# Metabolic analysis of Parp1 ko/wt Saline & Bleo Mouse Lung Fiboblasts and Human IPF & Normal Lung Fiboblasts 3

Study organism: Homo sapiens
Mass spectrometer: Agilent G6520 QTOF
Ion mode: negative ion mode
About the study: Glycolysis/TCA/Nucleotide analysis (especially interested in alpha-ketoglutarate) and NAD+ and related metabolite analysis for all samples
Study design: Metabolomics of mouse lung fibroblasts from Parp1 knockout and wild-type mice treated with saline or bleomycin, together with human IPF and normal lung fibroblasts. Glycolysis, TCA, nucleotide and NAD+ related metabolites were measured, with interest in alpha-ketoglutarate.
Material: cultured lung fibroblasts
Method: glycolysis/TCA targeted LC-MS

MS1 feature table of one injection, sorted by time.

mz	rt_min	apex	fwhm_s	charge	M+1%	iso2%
1034.991	20.33	7.6e2	20	-	-	-
248.886	20.33	7.0e2	15	-	-	-
325.018	20.35	1.0e3	40	-	-	-
116.970	20.35	9.7e2	32	-	-	-
285.100	20.35	9.5e2	20	-	-	-
176.044	20.35	9.1e2	78	-	-	-
270.936	20.35	8.7e2	7	-	-	-
503.274	20.35	6.8e2	9	-	-	-
223.021	20.35	6.7e2	34	-	-	-
316.060	20.35	5.6e2	32	-	-	-
256.235	20.36	1.2e3	99	-	-	-
248.044	20.36	1.1e3	43	-	-	-
172.830	20.36	5.5e2	11	-	-	-
136.888	20.38	1.0e3	10	-	-	-
255.820	20.38	7.6e2	63	-	-	-
192.903	20.38	6.2e2	22	-	-	-
143.107	20.41	8.4e2	76	-	-	-
312.906	20.41	8.3e2	23	-	-	-
336.896	20.43	8.1e2	15	-	-	-
193.053	20.46	8.9e2	31	-	-	-
229.011	20.46	5.6e2	19	-	-	-
171.137	20.50	8.9e2	21	-	-	-
235.177	20.50	7.0e2	7	-	-	-
94.981	20.51	6.1e2	15	-	-	-
216.049	20.53	7.2e2	11	-	-	-
406.950	20.53	6.8e2	14	-	-	-
984.000	20.55	1.1e3	12	-	-	-
325.016	20.55	9.1e2	9	-	-	-
132.939	20.55	7.1e2	9	-	-	-
299.001	20.55	5.7e2	13	-	-	-
194.909	20.56	1.3e3	8	-	-	-
235.181	20.56	5.8e2	39	-	-	-
450.875	20.58	1.0e3	14	-	-	-
303.053	20.60	1.2e3	15	-	-	-
116.971	20.60	8.9e2	35	-	-	-
454.917	20.60	7.2e2	9	-	-	-
434.900	20.60	5.7e2	11	-	-	-
1063.022	20.61	7.7e2	73	-	-	-
728.994	20.61	7.3e2	52	-	-	-
940.002	20.61	6.6e2	61	-	-	-
1177.239	20.61	5.7e2	37	-	-	-
896.015	20.63	1.5e3	7	1	32	-
581.957	20.63	8.0e2	70	-	-	-
882.023	20.63	6.7e2	56	-	-	-
909.053	20.63	6.4e2	34	-	-	-
305.023	20.63	5.8e2	14	-	-	-
978.976	20.65	5.6e2	34	-	-	-
285.098	20.66	8.3e2	10	-	-	-
194.904	20.70	8.2e2	7	-	-	-
171.102	20.70	7.9e2	86	-	-	-
312.904	20.70	7.7e2	10	-	-	-
292.885	20.70	5.6e2	10	-	-	-
270.936	20.73	8.0e2	17	-	-	-
1034.991	20.75	7.2e2	16	-	-	-
257.923	20.76	6.6e2	20	-	-	-
130.087	20.76	6.5e2	19	-	-	-
192.956	20.78	9.7e2	41	-	-	-
155.948	20.78	7.6e2	10	-	-	-
208.070	20.78	6.6e2	34	-	-	-
248.886	20.78	5.7e2	17	-	-	-
234.924	20.80	7.0e2	9	-	-	-
330.913	20.83	1.2e3	4	-	-	-
233.923	20.84	1.1e3	59	-	-	-
257.818	20.86	9.2e2	47	-	-	-
513.294	20.86	5.9e2	25	-	-	-
263.051	20.88	7.5e2	26	-	-	-
1032.006	20.88	5.9e2	33	-	-	-
1008.006	20.88	5.9e2	7	-	-	-
136.889	20.89	9.5e2	28	-	-	-
168.912	20.89	7.8e2	85	-	-	-
479.969	20.91	1.6e3	12	-	-	-
330.915	20.91	1.2e3	11	-	-	-
463.996	20.91	5.8e2	15	-	-	-
112.894	20.91	5.8e2	21	-	-	-
261.054	20.93	1.5e3	5	-	-	-
1080.012	20.93	8.2e2	42	-	-	-
996.282	20.94	7.6e2	12	-	-	-
299.005	20.94	6.2e2	29	-	-	-
121.029	20.98	8.4e2	31	-	-	-
489.277	20.98	6.6e2	48	-	-	-
292.888	20.99	6.8e2	29	-	-	-
209.066	20.99	5.5e2	13	-	-	-
284.265	21.01	8.1e2	20	-	-	-
1177.233	21.01	6.1e2	18	-	-	-
194.905	21.04	1.2e3	34	-	-	-
116.968	21.04	8.4e2	14	-	-	-
211.930	21.04	5.8e2	19	-	-	-
470.253	21.06	9.6e2	25	-	-	-
136.891	21.06	7.6e2	19	-	-	-
984.006	21.09	1.2e3	22	-	-	-
287.906	21.09	7.0e2	10	-	-	-
160.839	21.09	6.0e2	8	-	-	-
299.001	21.09	5.5e2	10	-	-	-
306.072	21.11	8.6e2	9	-	-	-
310.900	21.11	6.4e2	33	-	-	-
314.906	21.11	6.0e2	13	-	-	-
129.089	21.11	5.6e2	41	-	-	-
233.922	21.13	9.0e2	15	-	-	-
983.997	21.14	1.0e3	15	-	-	-
192.952	21.14	8.3e2	15	-	-	-
274.051	21.18	9.7e2	28	-	-	-
192.902	21.18	6.4e2	17	-	-	-
345.084	21.19	7.7e2	12	-	-	-
235.176	21.19	6.5e2	13	-	-	-
766.102	21.19	6.0e2	15	-	-	-
1042.033	21.21	1.0e3	12	-	-	-
882.023	21.21	6.6e2	32	-	-	-
968.005	21.23	7.4e2	15	-	-	-
250.979	21.23	6.1e2	23	-	-	-
312.907	21.24	1.1e3	29	-	-	-
132.866	21.24	6.5e2	29	-	-	-
433.293	21.24	6.0e2	18	-	-	-
152.939	21.28	5.8e2	17	-	-	-
250.976	21.31	9.6e2	9	-	-	-
241.216	21.33	6.9e2	26	-	-	-
305.026	21.33	6.1e2	12	-	-	-
856.978	21.34	9.0e2	112	-	-	-
284.268	21.34	7.5e2	13	-	-	-
982.795	21.34	6.2e2	7	-	-	-
257.820	21.36	9.1e2	9	-	-	-
263.048	21.36	6.7e2	18	-	-	-
345.087	21.36	6.5e2	44	-	-	-
248.882	21.36	5.9e2	9	-	-	-
983.995	21.38	1.1e3	11	-	-	-
94.980	21.38	8.1e2	38	-	-	-
121.035	21.39	7.2e2	13	-	-	-
306.072	21.43	1.1e3	20	-	-	-
209.933	21.43	1.0e3	59	-	-	-
256.235	21.43	1.0e3	71	-	-	-
364.887	21.43	5.6e2	15	-	-	-
155.945	21.44	1.0e3	61	-	-	-
470.256	21.44	7.9e2	30	-	-	-
152.937	21.44	6.7e2	9	-	-	-
246.888	21.46	7.9e2	20	-	-	-
255.821	21.46	7.2e2	46	-	-	-
271.158	21.46	5.8e2	13	-	-	-
171.136	21.47	6.3e2	15	-	-	-
306.855	21.49	7.1e2	19	-	-	-
250.978	21.51	6.7e2	13	-	-	-
433.295	21.52	5.7e2	18	-	-	-
327.017	21.52	5.6e2	8	-	-	-
233.925	21.54	1.2e3	26	-	-	-
197.807	21.54	6.0e2	19	-	-	-
364.891	21.54	5.8e2	6	-	-	-
325.018	21.56	9.5e2	85	-	-	-
402.008	21.57	1.5e3	13	-	-	-
274.049	21.57	1.1e3	14	-	-	-
503.957	21.57	6.7e2	14	-	-	-
259.919	21.57	5.7e2	21	-	-	-
983.996	21.61	8.9e2	8	-	-	-
263.049	21.61	6.8e2	11	-	-	-
882.024	21.61	6.0e2	105	-	-	-
332.914	21.62	7.4e2	31	-	-	-
257.820	21.62	7.0e2	10	-	-	-
195.030	21.62	6.6e2	9	-	-	-
984.005	21.64	1.1e3	42	-	-	-
996.276	21.64	7.5e2	15	-	-	-
285.099	21.66	1.3e3	133	-	-	-
248.880	21.67	6.0e2	18	-	-	-
176.044	21.69	1.1e3	77	-	-	-
208.069	21.69	9.6e2	45	-	-	-
234.921	21.69	9.5e2	91	-	-	-
270.933	21.69	5.9e2	9	-	-	-
157.122	21.71	1.2e3	59	-	-	-
156.988	21.71	9.9e2	21	-	-	-
284.265	21.72	7.9e2	21	-	-	-
316.064	21.72	5.7e2	11	-	-	-
1080.005	21.74	8.7e2	36	-	-	-
116.971	21.74	8.6e2	28	-	-	-
306.077	21.74	8.0e2	11	-	-	-
274.052	21.76	8.9e2	23	-	-	-
314.905	21.76	6.6e2	31	-	-	-
338.990	21.77	9.7e2	8	-	-	-
136.890	21.77	8.4e2	30	-	-	-
246.890	21.79	9.7e2	48	-	-	-
248.044	21.81	8.8e2	28	-	-	-
156.944	21.81	6.8e2	70	-	-	-
257.923	21.82	7.9e2	34	-	-	-
270.939	21.82	5.6e2	6	-	-	-
292.895	21.84	7.2e2	10	-	-	-
299.004	21.84	6.6e2	58	-	-	-
211.929	21.86	5.6e2	12	-	-	-
197.039	21.87	1.0e3	32	-	-	-
171.138	21.87	6.4e2	19	-	-	-
212.920	21.87	5.8e2	20	-	-	-
332.915	21.87	5.6e2	6	-	-	-
284.269	21.89	6.3e2	13	-	-	-
542.900	21.89	6.1e2	5	-	-	-
227.201	21.89	5.9e2	33	-	-	-
116.970	21.92	7.9e2	10	-	-	-
958.231	21.92	7.3e2	9	-	-	-
332.912	21.92	7.0e2	6	-	-	-
693.967	21.92	6.4e2	16	-	-	-
1007.997	21.92	6.3e2	40	-	-	-
235.179	21.92	5.8e2	19	-	-	-
558.871	21.94	9.6e2	12	-	-	-
248.047	21.94	7.3e2	8	-	-	-
522.913	21.94	7.1e2	10	-	-	-
470.250	21.96	6.8e2	7	-	-	-
270.882	21.96	6.1e2	17	-	-	-
